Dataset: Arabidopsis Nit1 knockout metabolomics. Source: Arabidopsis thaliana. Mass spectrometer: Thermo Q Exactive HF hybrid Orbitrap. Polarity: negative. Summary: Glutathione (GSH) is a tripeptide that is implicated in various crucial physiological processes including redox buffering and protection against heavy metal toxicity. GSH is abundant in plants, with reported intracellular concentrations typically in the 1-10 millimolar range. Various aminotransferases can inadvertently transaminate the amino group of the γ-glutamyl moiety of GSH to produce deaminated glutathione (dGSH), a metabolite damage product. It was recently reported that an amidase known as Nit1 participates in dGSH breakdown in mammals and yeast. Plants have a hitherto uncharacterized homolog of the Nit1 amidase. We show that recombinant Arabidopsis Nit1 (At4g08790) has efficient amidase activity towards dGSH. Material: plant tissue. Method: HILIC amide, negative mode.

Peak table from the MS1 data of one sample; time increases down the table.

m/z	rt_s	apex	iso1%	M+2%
242.078	574	3.3e5	-	-
134.017	575	1.1e6	-	-
96.968	576	2.1e6	-	-
202.119	576	5.0e5	-	-
131.082	576	1.4e6	-	-
289.033	576	1.2e6	8	-
459.136	576	9.2e5	17	-
260.089	576	9.0e5	7	-
337.173	576	4.4e5	11	-
201.135	576	4.3e5	10	-
291.168	576	3.9e5	10	-
101.023	577	9.3e5	-	-
422.088	577	9.0e5	16	-
112.984	579	5.3e5	-	-
387.115	579	4.6e6	15	3
341.109	579	1.6e6	15	3
439.086	579	7.3e5	12	-
507.157	579	5.5e5	22	-
605.195	579	3.4e5	-	-
377.086	579	3.1e5	-	-
342.088	580	4.7e5	16	-
128.034	580	1.8e6	-	-
115.003	580	1.4e6	-	-
357.104	581	7.2e5	14	-
662.103	581	8.6e5	21	-
540.054	581	4.7e5	19	-
89.023	581	4.3e5	-	-
288.084	581	3.3e5	12	-
101.023	582	1.0e6	-	-
325.078	582	5.2e5	12	-
179.019	582	3.2e5	5	-
418.084	582	3.2e5	14	-
519.053	584	1.6e6	16	6
322.018	584	5.3e5	7	-
357.000	584	4.2e5	8	-
96.968	584	1.5e6	-	-
500.102	584	1.3e6	21	8
129.018	584	1.3e6	-	-
203.019	584	1.1e6	8	-
335.158	584	1.1e6	13	-
134.016	584	9.3e5	2	-
275.125	584	7.8e5	11	-
615.119	584	6.3e5	23	9
319.031	584	5.8e5	15	-
231.932	584	4.3e5	-	-
159.029	584	3.7e5	-	-
355.088	584	2.9e6	13	3
593.090	585	4.6e5	18	-
302.147	585	3.7e5	11	-
469.033	586	5.3e5	17	10
667.127	586	4.5e5	-	-
114.932	586	3.4e6	-	-
334.975	586	2.6e6	8	7
128.034	586	1.9e6	-	-
101.023	586	1.1e6	-	-
447.004	586	8.4e5	-	-
375.018	586	7.8e5	10	-
113.935	586	6.2e5	-	-
322.975	586	6.1e5	-	-
308.996	586	4.7e5	-	-
372.967	586	4.1e5	-	-
114.932	588	6.8e5	-	-
269.055	589	2.1e6	8	2
643.174	589	7.1e5	29	6
209.030	590	4.5e6	6	1
261.073	590	2.2e6	10	2
147.029	590	1.2e6	-	-
129.018	590	1.1e6	-	-
205.035	590	3.7e5	9	14
293.052	590	3.7e5	-	-
606.075	590	1.2e6	20	-
260.125	590	5.5e5	-	-
302.136	590	4.4e5	12	-
289.116	591	1.0e6	10	-
184.985	591	5.4e5	-	-
195.926	592	4.7e6	-	-
176.916	592	4.7e6	-	-
97.958	592	4.1e6	-	-
198.918	592	6.8e5	-	-
198.927	592	5.2e5	-	-
178.912	592	4.1e5	-	-
95.803	592	3.8e5	-	-
259.839	592	3.6e5	-	-
79.956	593	1.0e6	-	-
369.039	593	3.4e5	-	-
194.935	594	3.1e6	-	-
194.976	594	1.7e6	-	-
97.222	594	4.9e5	-	-
96.696	594	4.0e5	-	-
194.180	594	3.1e5	-	-
218.905	595	3.3e5	-	-
216.909	595	3.1e6	-	-
535.037	595	4.4e5	-	-
314.877	595	4.0e5	-	-
96.697	595	3.9e5	-	-
97.221	595	3.8e5	-	-
232.883	595	3.7e5	-	-
194.978	596	8.1e5	-	-
336.859	596	3.1e5	-	-
184.985	597	5.1e5	-	-
165.040	597	2.2e6	5	-
91.002	597	2.1e6	-	-
282.953	597	7.4e5	-	-
96.968	597	5.7e5	-	-
115.002	597	4.5e5	-	-
209.030	597	3.2e5	-	-
318.998	598	1.9e6	-	-
191.019	598	1.3e6	-	-
314.865	598	1.1e6	-	-
359.041	598	5.7e5	-	-
221.030	598	4.9e5	-	-
306.998	598	4.6e5	-	-
147.029	598	3.2e5	-	-
128.034	598	1.8e6	-	-
160.975	599	4.6e6	-	-
565.049	599	3.0e6	16	4
164.934	600	2.0e6	11	12
418.043	600	1.9e6	14	-
210.940	600	7.7e5	12	16
401.053	600	6.8e5	15	-
278.916	600	5.7e5	-	-
388.937	600	5.3e5	31	16
131.978	600	4.3e5	-	-
633.024	600	3.7e5	42	-
259.023	600	3.3e5	-	-
386.940	600	1.5e6	-	-
324.105	600	1.2e6	21	14
284.125	600	8.4e5	-	-
387.941	600	6.6e5	-	-
70.997	600	5.1e5	-	-
276.954	600	3.5e5	-	-
86.993	600	3.3e5	-	-
176.969	601	1.0e6	-	-
262.930	601	4.2e5	27	50
100.932	601	3.3e5	-	-
165.939	601	5.4e5	12	42
148.968	601	4.1e5	-	-
279.921	601	3.6e5	30	56
224.908	602	3.3e5	-	-
425.081	603	4.8e5	14	7
96.968	604	5.7e5	-	-
182.929	604	6.6e5	15	45
214.880	604	5.8e5	-	-
241.899	604	5.2e5	-	-
240.902	604	3.1e5	-	-
130.983	605	8.5e5	-	-
96.968	606	6.0e5	-	-
165.040	606	4.9e6	5	1
611.146	606	3.4e6	26	10
191.019	606	2.5e6	6	1
195.050	606	2.4e6	6	1
275.041	606	1.1e6	12	-
261.073	606	8.2e5	12	-
221.030	606	7.7e5	7	4
209.030	606	7.2e5	6	7
147.029	606	6.2e5	6	-
319.031	606	5.3e5	14	-
132.029	606	5.2e5	-	-
115.003	606	5.1e5	-	-
179.055	606	4.9e5	6	-
293.052	606	3.9e5	13	-
343.995	606	3.7e5	11	-
633.114	606	3.6e5	42	23
149.045	606	3.4e5	7	-
175.024	606	3.3e5	-	-
306.939	609	3.6e5	28	27
96.968	610	5.3e5	-	-
254.015	611	5.6e5	8	-
96.968	611	5.5e5	-	-
165.040	616	1.6e6	-	-
241.899	616	1.7e6	2	37
214.880	617	1.9e6	6	31
96.968	617	5.1e5	-	-
240.902	617	3.9e5	-	-
213.883	618	3.4e5	-	-
192.958	618	2.5e6	12	13
128.034	618	1.6e6	-	-
96.959	618	9.6e5	-	-
208.936	619	3.8e6	-	-
191.946	619	1.4e6	2	-
322.917	619	4.9e5	16	14
96.968	619	4.5e5	-	-
288.937	619	3.6e5	-	-
305.927	619	3.3e5	-	-
304.914	619	1.5e6	6	2
178.948	619	4.9e5	-	-
434.872	619	4.4e5	-	-
321.904	621	7.4e5	5	-
96.968	621	4.3e5	-	-
101.023	622	9.7e5	-	-
338.895	622	4.5e5	-	-
197.889	623	4.4e5	-	-
96.969	625	3.8e5	-	-
112.985	626	4.3e5	-	-
224.909	630	6.7e5	-	-
210.950	630	4.6e5	17	-
96.968	630	4.6e5	-	-
96.959	631	4.9e5	-	-
112.984	632	5.4e5	2	12
209.949	633	3.6e6	-	-
